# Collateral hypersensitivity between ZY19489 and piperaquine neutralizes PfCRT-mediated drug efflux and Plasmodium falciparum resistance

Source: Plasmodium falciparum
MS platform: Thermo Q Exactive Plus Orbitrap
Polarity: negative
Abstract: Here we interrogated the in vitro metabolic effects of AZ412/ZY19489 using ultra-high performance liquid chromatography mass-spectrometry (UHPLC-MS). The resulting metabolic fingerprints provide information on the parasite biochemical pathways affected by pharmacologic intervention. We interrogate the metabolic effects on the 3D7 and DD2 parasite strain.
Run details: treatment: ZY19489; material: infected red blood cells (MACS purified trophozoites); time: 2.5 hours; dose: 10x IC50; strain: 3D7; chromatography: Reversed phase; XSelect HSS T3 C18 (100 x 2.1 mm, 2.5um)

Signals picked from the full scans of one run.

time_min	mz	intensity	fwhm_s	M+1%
21.83	554.492	2.2e5	11	34
21.83	459.338	1.2e5	6	-
21.83	552.439	8.1e4	6	-
21.83	509.290	6.0e4	6	-
21.83	423.361	5.9e4	8	-
21.84	304.229	2.3e5	7	20
21.85	339.303	2.7e5	6	25
21.86	447.363	1.4e5	6	23
21.86	575.464	1.0e5	9	33
21.86	340.251	8.3e4	7	-
21.86	388.288	5.6e4	8	-
21.87	531.457	5.4e5	9	32
21.87	596.576	1.5e5	9	35
21.87	530.461	1.4e5	8	-
21.88	297.245	2.4e5	7	21
21.88	359.293	1.5e5	16	21
21.88	565.427	9.7e4	9	30
21.88	496.378	6.6e4	7	-
21.90	559.435	1.9e5	6	29
21.90	551.443	8.4e4	9	-
21.90	519.383	5.8e4	18	-
21.90	450.325	5.5e4	6	-
21.91	425.304	1.4e5	7	30
21.91	365.283	1.1e5	7	23
21.91	408.314	1.0e5	6	25
21.91	392.330	6.8e4	6	-
21.91	387.275	5.6e4	9	-
21.93	382.298	3.3e5	6	24
21.94	351.223	2.5e5	6	19
21.94	343.268	2.3e5	10	22
21.94	447.326	9.6e4	6	30
21.94	342.271	5.5e4	8	-
21.95	346.240	1.4e5	6	24
21.95	363.254	6.6e4	9	-
21.95	538.461	5.5e4	15	-
21.96	521.398	2.3e5	7	30
21.96	653.305	6.9e4	6	36
21.97	614.514	5.7e4	13	-
21.98	484.378	4.2e5	6	26
21.98	445.322	1.0e5	9	26
21.98	433.359	8.2e4	8	-
21.98	393.351	7.4e4	18	-
21.98	445.359	6.2e4	7	-
21.99	321.212	3.6e5	5	17
21.99	327.256	2.5e5	15	22
21.99	406.346	1.7e5	10	26
21.99	476.281	1.1e5	6	23
21.99	323.272	9.1e4	15	-
22.00	485.362	3.8e5	7	28
22.00	509.434	7.3e4	19	40
22.00	461.318	7.0e4	6	-
22.01	431.343	2.0e5	6	27
22.01	444.346	1.2e5	8	-
22.01	427.357	7.0e4	20	-
22.01	374.293	5.5e4	5	-
22.02	455.351	2.5e5	8	25
22.02	431.306	1.2e5	5	22
22.02	299.260	1.2e5	6	-
22.02	514.380	6.3e4	7	-
22.02	391.311	6.0e4	9	-
22.02	458.362	5.6e4	8	-
22.04	363.223	1.0e5	5	-
22.04	336.256	8.9e4	7	-
22.05	317.213	3.2e5	13	23
22.05	265.031	1.0e5	35	-
22.06	528.476	1.7e5	10	36
22.06	498.356	1.3e5	7	-
22.06	539.445	6.3e4	15	-
22.07	561.408	1.5e5	6	27
22.07	560.412	1.3e5	5	-
22.07	493.401	8.4e4	8	-
22.07	630.526	7.5e4	12	38
22.08	877.773	2.3e5	5	54
22.08	625.339	1.3e5	6	26
22.08	759.668	1.0e5	6	49
22.08	531.424	8.4e4	6	-
22.08	547.432	7.8e4	6	-
22.08	321.245	6.4e4	6	-
22.09	855.792	4.3e5	4	56
22.09	503.425	1.5e5	5	30
22.09	834.533	1.5e5	47	-
22.09	604.419	6.8e4	6	-
22.09	749.528	6.5e4	35	-
22.09	485.352	6.4e4	7	37
22.09	605.415	6.1e4	6	-
22.09	654.544	6.0e4	8	-
22.09	586.518	5.9e4	7	-
22.10	568.508	5.5e5	13	32
22.10	782.501	1.1e5	35	43
22.10	343.298	5.5e4	11	-
22.11	773.537	3.5e5	45	47
22.11	297.244	1.8e5	7	25
22.11	758.501	1.2e5	32	43
22.11	428.378	5.8e4	6	-
22.13	387.325	1.0e5	8	-
22.13	783.698	7.8e4	5	54
22.14	391.276	3.5e5	6	20
22.14	401.304	1.3e5	9	24
22.14	286.240	1.2e5	7	-
22.14	517.441	7.2e4	7	28
22.14	477.336	6.8e4	7	-
22.15	455.424	2.8e5	6	30
22.16	395.249	1.7e5	6	25
22.17	526.461	5.2e5	18	35
22.17	481.403	2.0e5	15	28
22.18	414.289	1.4e5	7	23
22.18	531.457	7.6e4	10	32
22.19	483.383	4.2e5	8	28
22.19	373.309	1.1e5	7	22
22.19	306.245	9.2e4	6	-
22.20	482.399	1.9e5	6	30
22.20	589.407	5.6e4	6	-
22.20	270.253	5.5e4	11	-
22.22	497.398	2.3e5	8	27
22.22	444.347	1.7e5	7	21
22.22	466.367	1.6e5	6	28
22.23	269.250	2.9e5	10	-
22.23	311.297	1.5e5	16	20
22.23	571.446	1.1e5	6	31
22.24	492.408	4.3e5	8	32
22.24	411.325	3.5e5	8	26
22.24	478.393	2.0e5	7	26
22.25	299.260	1.3e5	6	18
22.25	582.451	9.5e4	11	33
22.26	447.346	2.1e5	6	23
22.26	441.408	1.2e5	16	28
22.28	469.403	5.0e5	6	30
22.28	424.271	7.9e4	5	-
22.28	445.359	7.2e4	6	-
22.28	510.419	7.0e4	11	28
22.29	380.283	1.4e5	11	23
22.29	380.263	1.2e5	6	-
22.29	435.361	1.1e5	6	25
22.30	340.251	5.3e5	5	20
22.30	439.276	1.3e5	5	-
22.30	376.324	6.6e4	10	-
22.30	570.524	5.9e4	8	-
22.31	472.378	1.7e5	8	27
22.31	510.430	5.5e4	8	-
22.31	482.362	5.5e4	15	-
22.33	289.221	4.3e5	6	16
22.33	333.228	1.9e5	6	15
22.33	309.206	1.7e5	6	16
22.33	288.224	9.5e4	6	-
22.33	332.231	9.1e4	6	-
22.34	454.356	3.6e5	6	28
22.34	326.272	1.2e5	7	21
22.34	460.321	1.1e5	6	26
22.34	323.191	9.4e4	6	-
22.35	430.331	1.2e5	8	21
22.35	552.477	6.7e4	11	34
22.36	469.440	3.9e5	7	32
22.36	531.457	8.7e4	6	29
22.36	495.346	6.0e4	8	-
22.36	463.393	5.6e4	8	-
22.37	301.219	1.0e5	6	-
22.37	361.221	9.1e4	6	-
22.38	299.203	3.3e5	6	21
22.38	447.338	1.8e5	11	26
22.39	339.303	1.4e5	9	23
22.40	371.330	8.3e4	8	-
22.40	483.302	6.2e4	5	-
22.41	464.340	6.7e4	6	-
22.44	399.305	2.9e5	6	-
22.44	443.313	1.3e5	5	20
22.44	817.558	5.5e4	15	43
